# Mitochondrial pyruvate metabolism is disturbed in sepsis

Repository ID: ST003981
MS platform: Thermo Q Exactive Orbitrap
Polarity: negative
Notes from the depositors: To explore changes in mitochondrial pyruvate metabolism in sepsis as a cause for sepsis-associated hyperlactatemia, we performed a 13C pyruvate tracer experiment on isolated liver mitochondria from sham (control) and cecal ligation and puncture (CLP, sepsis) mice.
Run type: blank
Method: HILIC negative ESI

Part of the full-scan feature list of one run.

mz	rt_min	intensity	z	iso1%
377.273	26.74	3.8e5	-	-
157.012	26.74	3.7e5	-	-
343.249	26.74	3.3e5	-	-
156.067	26.74	3.3e5	-	-
133.924	26.75	4.4e5	-	-
301.201	26.75	4.3e5	-	-
328.284	26.75	3.3e5	-	-
212.165	26.76	1.2e7	-	-
366.227	26.76	6.7e5	-	-
508.375	26.76	3.4e5	-	-
200.165	26.77	2.1e6	-	-
425.264	26.77	3.9e5	-	-
112.002	26.77	3.3e5	-	-
271.202	26.78	4.8e5	-	-
318.202	26.78	3.8e5	-	-
219.050	26.78	3.3e5	-	-
359.225	26.79	5.3e5	-	-
312.289	26.80	1.3e7	-	-
213.169	26.80	1.7e6	-	-
267.215	26.80	8.7e5	-	-
525.354	26.80	4.3e5	-	-
117.925	26.80	4.0e5	-	-
289.184	26.80	3.5e5	-	-
194.082	26.80	3.3e5	-	-
257.186	26.81	5.0e5	-	-
224.165	26.82	6.8e6	1	13
281.222	26.83	1.2e7	-	-
342.299	26.83	4.7e6	1	21
313.293	26.83	2.4e6	-	-
358.221	26.83	2.4e6	-	-
115.076	26.83	1.8e6	-	-
260.186	26.83	1.0e6	-	-
102.932	26.83	4.4e5	-	-
314.215	26.83	4.0e5	-	-
199.061	26.83	3.9e5	-	-
374.217	26.83	3.8e5	-	-
326.232	26.84	8.4e6	1	19
356.206	26.84	2.3e6	1	21
352.211	26.84	5.8e5	-	-
380.243	26.84	5.3e5	-	-
292.154	26.84	3.8e5	-	-
211.181	26.84	3.7e5	-	-
346.200	26.84	3.5e5	-	-
331.222	26.84	3.4e5	-	-
209.118	26.84	3.4e5	-	-
324.216	26.85	1.2e6	-	-
439.280	26.85	4.4e5	-	-
335.232	26.85	3.3e5	-	-
282.226	26.85	2.2e6	-	-
302.188	26.85	8.3e5	-	-
423.321	26.85	6.4e5	-	-
371.245	26.85	4.2e5	-	-
399.249	26.85	4.0e5	-	-
411.249	26.85	3.6e5	-	-
158.127	26.86	9.3e5	-	-
174.113	26.86	7.7e5	-	-
209.166	26.86	4.6e5	-	-
355.295	26.86	4.5e5	-	-
251.176	26.86	4.3e5	-	-
373.241	26.86	3.9e5	-	-
259.081	26.86	3.5e5	-	-
428.312	26.86	3.4e5	-	-
453.296	26.86	3.3e5	-	-
295.238	26.87	1.5e6	-	-
334.177	26.87	7.3e5	-	-
337.212	26.87	4.5e5	-	-
260.149	26.87	4.2e5	-	-
322.237	26.87	3.7e5	-	-
345.274	26.87	3.3e5	-	-
511.375	26.88	3.5e5	-	-
313.212	26.89	1.8e6	-	-
350.193	26.89	3.3e5	-	-
125.097	26.90	1.5e6	-	-
241.163	26.90	3.4e5	-	-
102.028	26.90	3.3e5	-	-
372.237	26.91	1.6e6	-	-
100.926	26.91	4.0e5	-	-
268.191	26.92	1.2e7	1	16
293.186	26.92	1.5e6	-	-
275.185	26.92	1.2e6	-	-
99.009	26.92	1.2e6	-	-
249.149	26.92	3.7e5	-	-
256.118	26.92	3.5e5	-	-
290.196	26.93	1.8e6	-	-
265.180	26.93	1.4e6	-	-
451.280	26.93	3.4e5	-	-
357.274	26.94	1.1e6	-	-
241.155	26.94	3.6e5	-	-
219.050	26.97	3.5e5	-	-
226.108	26.97	3.5e5	-	-
716.532	26.98	9.5e5	1	39
652.491	26.98	5.6e5	-	-
594.413	26.98	4.0e5	-	-
449.262	26.99	4.0e6	1	25
368.257	26.99	1.4e6	-	-
650.475	26.99	1.2e6	1	49
430.255	26.99	6.8e5	-	-
699.534	26.99	5.6e5	-	-
678.488	26.99	5.0e5	-	-
769.397	26.99	4.1e5	-	-
